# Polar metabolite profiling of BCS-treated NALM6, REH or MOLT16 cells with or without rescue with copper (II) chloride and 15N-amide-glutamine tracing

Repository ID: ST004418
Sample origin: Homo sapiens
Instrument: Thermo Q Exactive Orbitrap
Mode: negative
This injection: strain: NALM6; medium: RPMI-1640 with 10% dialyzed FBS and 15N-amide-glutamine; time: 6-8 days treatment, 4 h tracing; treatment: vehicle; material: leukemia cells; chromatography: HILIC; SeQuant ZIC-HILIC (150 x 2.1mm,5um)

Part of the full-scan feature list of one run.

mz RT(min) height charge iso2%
302.052 11.43 3.0e5 - -
350.976 11.43 2.5e5 - -
378.037 11.43 2.5e5 - -
275.014 11.43 2.3e5 - -
426.022 11.43 2.2e5 - -
410.961 11.43 2.1e5 - -
319.079 11.43 2.1e5 - -
332.063 11.43 2.1e5 - -
168.014 11.43 2.1e5 - -
367.052 11.43 2.0e5 - -
427.055 11.43 1.9e5 - -
503.056 11.43 1.8e5 - -
409.045 11.43 1.8e5 - -
351.057 11.43 1.6e5 - -
294.083 11.43 1.6e5 - -
124.042 11.43 1.4e5 - -
259.058 11.43 1.4e5 - -
275.089 11.43 1.4e5 - -
424.056 11.43 1.3e5 - -
135.026 11.46 3.3e5 - -
341.073 11.48 3.3e5 - -
111.010 11.51 1.7e6 - -
101.025 11.51 1.5e6 - -
100.041 11.51 4.7e5 - -
106.997 11.51 4.3e5 - -
71.014 11.51 3.1e5 - -
83.014 11.51 3.0e5 - -
198.042 11.51 1.8e5 - -
74.025 11.53 1.9e6 - -
191.021 11.53 1.6e6 - -
99.009 11.53 1.0e6 - -
117.021 11.53 8.8e5 - -
89.025 11.53 8.3e5 - -
206.032 11.53 7.3e5 - -
138.987 11.53 6.3e5 - -
229.987 11.53 3.8e5 - -
364.991 11.53 3.7e5 1 -
154.977 11.53 2.2e5 - -
416.041 11.53 1.8e5 1 -
350.976 11.53 1.7e5 - -
274.001 11.53 1.6e5 - -
260.042 11.53 1.6e5 - -
295.031 11.53 1.4e5 - -
306.986 11.55 9.5e5 1 -
393.010 11.55 7.1e5 - -
362.998 11.55 1.6e5 - -
451.074 11.55 1.3e5 1 -
334.011 11.56 2.4e6 - -
404.029 11.56 1.9e6 1 25
407.028 11.56 1.6e6 - -
351.038 11.56 1.2e6 1 1
261.949 11.56 1.1e6 1 7
379.033 11.56 9.0e5 - -
279.053 11.56 6.5e5 1 -
103.004 11.56 6.4e5 - -
246.991 11.56 6.3e5 - -
263.022 11.56 5.8e5 1 -
403.032 11.56 4.6e5 - -
458.903 11.56 4.4e5 - -
307.048 11.56 3.9e5 1 -
261.967 11.56 3.6e5 - -
334.023 11.56 3.6e5 1 -
350.042 11.56 3.4e5 - -
319.012 11.56 3.3e5 - -
349.023 11.56 2.5e5 1 -
188.983 11.56 2.3e5 - -
378.037 11.56 2.1e5 - -
86.025 11.56 2.1e5 - -
83.025 11.56 2.1e5 - -
115.042 11.56 2.1e5 - -
84.009 11.56 2.0e5 - -
286.920 11.56 2.0e5 - -
368.977 11.56 2.0e5 - -
460.902 11.56 1.9e5 - -
295.886 11.56 1.7e5 - -
245.995 11.56 1.6e5 - -
304.997 11.56 1.6e5 - -
93.035 11.56 1.5e5 - -
303.017 11.56 1.4e5 - -
205.036 11.56 1.3e5 - -
238.979 11.56 1.3e5 - -
229.977 11.56 1.3e5 - -
96.009 11.56 1.3e5 - -
239.004 11.58 2.3e5 - -
128.001 11.58 2.1e6 1 -
124.000 11.58 1.5e6 - -
184.987 11.58 1.4e6 - -
437.019 11.58 1.4e6 1 -
421.043 11.58 8.6e5 - -
127.005 11.58 8.1e5 - -
88.988 11.58 7.7e5 - -
149.011 11.58 5.9e5 - -
157.013 11.58 5.5e5 - -
255.234 11.58 5.2e5 1 -
214.018 11.58 3.8e5 - -
237.026 11.58 3.8e5 1 -
134.047 11.58 3.1e5 - -
141.021 11.58 2.4e5 - -
310.989 11.58 2.1e5 - -
293.176 11.58 2.0e5 - -
293.050 11.58 2.0e5 - -
242.177 11.58 2.0e5 - -
161.027 11.58 1.7e5 - -
667.025 11.58 1.7e5 1 -
277.057 11.58 1.5e5 - -
158.011 11.58 1.3e5 - -
233.155 11.58 1.3e5 - -
365.018 11.61 2.9e5 - -
291.017 11.61 2.7e5 - -
134.990 11.61 2.7e5 - -
316.012 11.61 2.2e5 - -
262.026 11.61 2.1e5 - -
278.057 11.61 1.8e5 - -
220.148 11.63 2.0e5 - -
232.028 11.63 1.5e5 - -
422.039 11.66 2.5e6 - -
228.997 11.66 7.7e5 - -
188.021 11.66 7.0e5 - -
335.043 11.66 6.4e5 1 -
306.986 11.66 5.6e5 - -
91.022 11.66 4.3e5 - -
100.041 11.66 4.3e5 - -
279.053 11.66 3.7e5 - -
335.063 11.66 3.5e5 1 -
459.001 11.66 3.5e5 1 -
409.100 11.66 3.1e5 - -
161.011 11.66 3.0e5 - -
406.044 11.66 2.5e5 - -
116.037 11.66 2.5e5 - -
165.021 11.66 2.5e5 - -
426.070 11.66 2.3e5 - -
365.035 11.66 2.2e5 1 -
235.047 11.66 2.2e5 - -
263.476 11.66 2.1e5 - -
283.265 11.66 2.0e5 - -
348.058 11.66 1.8e5 1 73
578.960 11.66 1.7e5 1 -
334.047 11.66 1.6e5 - -
367.052 11.66 1.6e5 1 -
488.051 11.66 1.5e5 1 -
129.032 11.66 1.5e5 - -
83.025 11.66 1.4e5 - -
450.090 11.66 1.4e5 - -
343.031 11.66 1.3e5 - -
129.094 11.66 1.3e5 - -
359.074 11.66 1.3e5 - -
333.047 11.66 1.3e5 - -
422.027 11.74 1.7e6 - -
424.027 11.74 9.9e5 - -
335.043 11.74 4.8e5 1 -
155.002 11.74 4.6e5 - -
415.037 11.74 3.5e5 - -
135.026 11.74 2.0e5 - -
135.073 11.74 1.4e5 - -
364.992 11.76 1.4e6 - -
424.043 11.76 1.1e6 - -
407.028 11.76 6.4e5 1 -
379.033 11.76 6.1e5 1 -
602.988 11.76 5.6e5 1 -
391.034 11.76 4.3e5 - -
507.983 11.76 4.2e5 - -
505.989 11.76 4.1e5 - -
381.049 11.76 3.9e5 1 -
351.038 11.76 3.7e5 - -
337.023 11.76 3.7e5 1 -
426.938 11.76 3.2e5 - -
421.043 11.76 2.7e5 - -
229.987 11.76 2.4e5 - -
276.988 11.76 2.3e5 - -
350.976 11.76 1.9e5 - -
406.032 11.76 1.7e5 - -
423.040 11.76 1.5e5 - -
274.001 11.76 1.5e5 - -
378.037 11.76 1.4e5 - -
363.039 11.76 1.3e5 - -
87.045 11.79 1.4e5 - -
88.988 11.81 2.2e6 - -
87.009 11.81 1.4e6 - -
267.036 11.81 5.8e5 1 2
409.099 11.81 4.3e5 1 -
439.035 11.81 3.6e5 1 -
443.014 11.81 2.0e5 1 -
367.050 11.81 1.6e5 1 -
426.058 11.83 1.5e6 - -
257.982 11.83 1.1e6 1 16
441.050 11.83 7.1e5 - -
306.986 11.83 4.6e5 - -
237.026 11.83 2.3e5 - -
611.146 11.83 1.5e5 - -
100.989 11.84 1.1e6 - -
235.027 11.84 3.1e5 - -
417.053 11.84 2.3e5 - -
265.020 11.84 1.6e5 - -
148.035 11.84 1.5e5 - -
140.982 11.84 1.4e5 - -
232.010 11.84 1.3e5 - -
165.034 11.89 2.2e5 - -
336.058 11.91 3.0e5 1 -
242.031 11.91 3.0e5 - -
617.153 11.91 1.7e5 1 12
